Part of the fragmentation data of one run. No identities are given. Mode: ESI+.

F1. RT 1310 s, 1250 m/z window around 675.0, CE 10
m/z & Intensity \\
85.0 & 100 \\
97.0 & 87 \\
98.0 & 61 \\
121.0 & 50 \\
123.0 & 57 \\
136.1 & 51 \\
151.9 & 44 \\
201.1 & 76 \\
209.9 & 62 \\
279.1 & 89 \\

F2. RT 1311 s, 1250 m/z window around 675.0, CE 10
m/z & Intensity \\
85.0 & 100 \\
97.0 & 91 \\
98.0 & 64 \\
121.0 & 54 \\
123.0 & 59 \\
136.1 & 49 \\
151.9 & 45 \\
201.1 & 77 \\
209.9 & 64 \\
279.1 & 88 \\

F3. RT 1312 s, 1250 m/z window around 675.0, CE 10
m/z & Intensity \\
85.0 & 100 \\
97.0 & 76 \\
98.0 & 60 \\
121.0 & 53 \\
123.0 & 57 \\
136.1 & 44 \\
198.9 & 43 \\
201.1 & 72 \\
209.9 & 59 \\
279.1 & 82 \\

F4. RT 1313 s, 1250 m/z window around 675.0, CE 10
m/z & Intensity \\
85.0 & 100 \\
97.0 & 90 \\
98.0 & 62 \\
121.0 & 55 \\
123.0 & 64 \\
136.1 & 49 \\
151.9 & 47 \\
201.1 & 75 \\
209.9 & 64 \\
279.1 & 85 \\

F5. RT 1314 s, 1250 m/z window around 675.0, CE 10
m/z & Intensity \\
85.0 & 100 \\
97.0 & 84 \\
98.0 & 59 \\
121.0 & 55 \\
123.0 & 58 \\
136.1 & 45 \\
198.9 & 45 \\
201.1 & 77 \\
209.9 & 61 \\
279.1 & 83 \\

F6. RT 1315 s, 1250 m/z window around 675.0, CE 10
m/z & Intensity \\
85.0 & 100 \\
97.0 & 85 \\
98.0 & 65 \\
121.0 & 54 \\
123.0 & 62 \\
136.1 & 48 \\
151.9 & 48 \\
201.1 & 75 \\
209.9 & 62 \\
279.1 & 89 \\

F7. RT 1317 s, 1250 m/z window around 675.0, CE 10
m/z & Intensity \\
85.0 & 100 \\
97.0 & 84 \\
98.0 & 62 \\
121.0 & 55 \\
123.0 & 59 \\
136.1 & 45 \\
151.9 & 49 \\
201.1 & 78 \\
209.9 & 67 \\
279.1 & 94 \\

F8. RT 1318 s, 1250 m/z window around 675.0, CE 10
m/z & Intensity \\
85.0 & 100 \\
97.0 & 86 \\
98.0 & 61 \\
121.0 & 54 \\
123.0 & 65 \\
136.1 & 48 \\
198.9 & 46 \\
201.1 & 80 \\
209.9 & 64 \\
279.1 & 85 \\

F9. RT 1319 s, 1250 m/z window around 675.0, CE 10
m/z & Intensity \\
85.0 & 100 \\
97.0 & 83 \\
98.0 & 59 \\
121.0 & 54 \\
123.0 & 58 \\
151.9 & 45 \\
198.9 & 44 \\
201.1 & 74 \\
209.9 & 62 \\
279.1 & 87 \\

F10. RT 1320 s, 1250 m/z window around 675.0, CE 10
m/z & Intensity \\
85.0 & 100 \\
97.0 & 82 \\
98.0 & 57 \\
121.0 & 56 \\
123.0 & 60 \\
136.1 & 43 \\
151.9 & 44 \\
201.1 & 71 \\
209.9 & 59 \\
279.1 & 87 \\

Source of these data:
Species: Homo sapiens
MS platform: Waters Xevo-G2-S
Medium: TexMACS with IL-7, IL-15 and 3% human serum
Extract: 80% methanol
Clinical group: healthy donor
Genotype: untransduced (no CAR)
Material: T cells
Sample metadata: sample source: Blood
Study: Metabolomic analysis of CAR T-cells and untransduced T-cells from healthy donor
